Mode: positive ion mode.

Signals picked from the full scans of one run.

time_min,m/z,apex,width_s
17.17,660.641,3.9e1,20
17.17,649.644,3.5e1,9
17.17,617.584,2.7e1,6
17.17,523.510,1.8e1,4
17.17,686.214,1.5e1,5
17.17,708.744,1.3e1,5
17.17,724.685,1.2e1,5
17.17,136.022,1.1e1,4
17.17,580.582,5.0e1,8
17.17,624.623,4.1e1,5
17.17,576.556,3.9e1,4
17.17,672.638,3.0e1,5
17.17,535.511,2.1e1,4
17.17,720.720,2.1e1,5
17.17,103.956,2.1e1,9
17.17,359.237,1.4e1,4
17.17,468.469,6.6e0,5
17.18,662.670,4.3e1,6
17.18,552.552,4.2e1,9
17.18,632.617,3.9e1,2
17.18,573.509,1.9e1,5
17.18,505.455,1.5e1,6
17.18,533.483,1.2e1,4
17.18,408.369,9.1e0,3
17.19,636.636,5.3e1,2
17.19,605.590,3.4e1,9
17.19,706.709,2.9e1,7
17.19,583.600,2.4e1,8
17.19,565.546,2.2e1,7
17.19,728.684,2.1e1,4
17.19,700.219,1.4e1,3
17.19,259.151,1.3e1,7
17.19,576.406,9.9e0,6
17.20,554.571,4.2e1,5
17.20,600.546,3.1e1,9
17.20,551.539,2.6e1,11
17.20,615.553,2.5e1,7
17.20,718.710,2.1e1,7
17.20,518.469,1.3e1,7
17.21,607.583,4.4e1,7
17.21,548.526,2.7e1,3
17.21,666.704,2.3e1,3
17.21,157.083,9.1e0,4
17.21,493.448,9.1e0,5
17.22,604.575,4.6e1,8
17.22,632.612,4.3e1,3
17.22,595.592,3.5e1,5
17.22,589.557,3.2e1,5
17.22,591.561,3.2e1,12
17.22,686.639,2.8e1,4
17.22,698.637,2.1e1,6
17.23,566.575,5.2e1,6
17.23,581.577,2.9e1,14
17.23,654.616,2.4e1,7
17.23,265.968,2.3e1,5
17.23,651.678,2.0e1,5
17.23,712.676,1.8e1,4
17.23,580.570,4.4e1,4
17.23,273.171,4.4e1,25
17.23,605.577,4.1e1,14
17.23,674.663,3.6e1,3
17.23,602.558,3.1e1,8
17.23,158.965,2.0e1,3
17.23,532.379,1.6e1,4
17.24,574.537,3.8e1,9
17.24,443.349,3.5e1,4
17.24,577.549,2.5e1,4
17.24,508.485,1.9e1,5
17.24,105.955,1.5e1,11
17.24,719.653,1.3e1,5
17.24,136.025,1.1e1,14
17.25,646.622,4.3e1,11
17.25,619.596,3.4e1,6
17.25,630.600,3.2e1,3
17.25,510.503,2.3e1,2
17.26,622.626,5.4e1,6
17.26,564.551,4.3e1,11
17.26,676.669,4.1e1,11
17.26,536.530,3.2e1,8
17.26,531.386,2.4e1,6
17.26,525.531,1.8e1,5
17.27,618.601,4.7e1,8
17.27,606.608,4.5e1,4
17.27,652.662,4.0e1,5
17.27,568.593,3.9e1,4
17.27,355.289,3.5e1,8
17.27,563.541,3.0e1,4
17.28,636.655,4.2e1,3
17.28,621.615,4.2e1,3
17.28,182.195,4.1e1,14
17.28,595.609,3.3e1,6
17.28,406.334,1.8e1,4
17.28,718.665,1.8e1,5
17.28,523.488,1.5e1,5
17.28,496.493,1.3e1,5
17.28,470.474,1.1e1,5
17.28,590.577,4.3e1,5
17.28,487.368,3.4e1,8
17.28,540.557,2.9e1,5
17.28,635.623,2.8e1,4
17.28,526.436,2.3e1,5
17.29,562.536,4.8e1,32
17.29,399.314,3.6e1,7
17.29,644.617,3.3e1,8
17.29,524.517,3.0e1,19
17.29,575.529,2.8e1,9
17.29,599.528,2.4e1,4
17.29,558.508,2.0e1,4
17.29,506.477,1.8e1,5
17.29,528.546,1.1e1,5
17.29,147.932,1.0e1,6
17.30,618.592,4.6e1,6
17.30,443.338,4.5e1,7
17.30,226.959,2.7e1,7
17.30,377.326,8.1e0,4
17.31,641.585,2.2e1,6
17.31,679.608,1.9e1,4
17.32,632.608,4.5e1,8
17.32,215.130,2.8e1,4
17.32,625.641,1.8e1,4
17.32,102.093,1.7e1,8
17.32,170.107,1.3e1,5
17.32,740.710,1.1e1,6
17.32,124.087,1.0e1,5
17.32,408.386,9.1e0,4
17.33,633.611,3.4e1,8
17.33,688.676,2.9e1,9
17.33,158.963,2.1e1,6
17.33,495.467,1.6e1,5
17.34,568.582,3.7e1,4
17.34,633.595,3.6e1,7
17.34,601.553,2.4e1,4
17.34,661.649,2.4e1,8
17.34,643.599,2.3e1,8
17.34,710.670,1.6e1,5
17.34,646.631,4.2e1,3
17.34,624.642,3.5e1,9
17.34,672.638,2.9e1,7
17.34,103.959,2.6e1,22
17.34,567.564,2.5e1,3
17.34,651.669,1.9e1,4
17.34,491.439,1.3e1,10
17.35,552.559,5.2e1,11
17.35,590.565,4.6e1,9
17.35,556.575,1.6e1,4
17.35,171.152,1.1e1,5
17.35,515.424,1.0e1,3
17.35,112.085,8.6e0,5
17.36,550.545,3.8e1,4
17.36,664.660,3.7e1,5
17.36,577.556,3.0e1,7
17.36,614.556,2.8e1,5
17.37,648.634,4.9e1,19
17.37,578.566,4.3e1,3
17.37,652.671,3.7e1,4
17.37,656.598,3.4e1,5
17.37,654.625,2.6e1,5
17.37,560.524,2.2e1,4
17.37,587.531,2.2e1,20
17.38,593.571,3.8e1,9
17.38,602.576,3.6e1,3
17.38,609.608,3.3e1,3
17.38,659.620,2.5e1,3
17.38,696.650,2.5e1,5
17.39,566.565,4.6e1,7
17.39,604.576,4.6e1,13
17.39,603.569,2.8e1,5
17.39,158.969,2.0e1,3
17.39,406.343,1.6e1,5
17.39,469.934,1.2e1,3
17.39,478.444,8.5e0,7
17.39,554.565,4.4e1,10
17.39,623.632,3.3e1,8
17.40,608.607,4.9e1,9
17.40,538.537,3.9e1,12
17.40,582.585,3.9e1,9
17.40,637.635,3.3e1,4
17.40,540.548,3.3e1,6
17.40,628.565,2.8e1,6
17.40,498.496,2.0e1,8
17.40,521.473,1.3e1,3
17.40,112.083,9.1e0,3
17.41,643.586,2.4e1,6
17.41,559.499,1.6e1,3
17.42,650.654,4.5e1,16
17.42,526.535,3.9e1,9
17.42,621.616,3.3e1,9
17.42,589.553,2.9e1,4
17.42,508.496,2.3e1,4
17.42,355.283,1.7e1,7
17.42,509.480,1.4e1,3
17.43,646.615,4.5e1,9
17.43,662.647,4.2e1,11
17.43,645.601,3.8e1,10
17.43,577.548,3.1e1,5
17.44,182.192,3.8e1,9
17.44,672.633,3.2e1,4
17.44,631.594,3.1e1,19
17.44,572.525,2.2e1,6
17.44,229.150,1.8e1,4
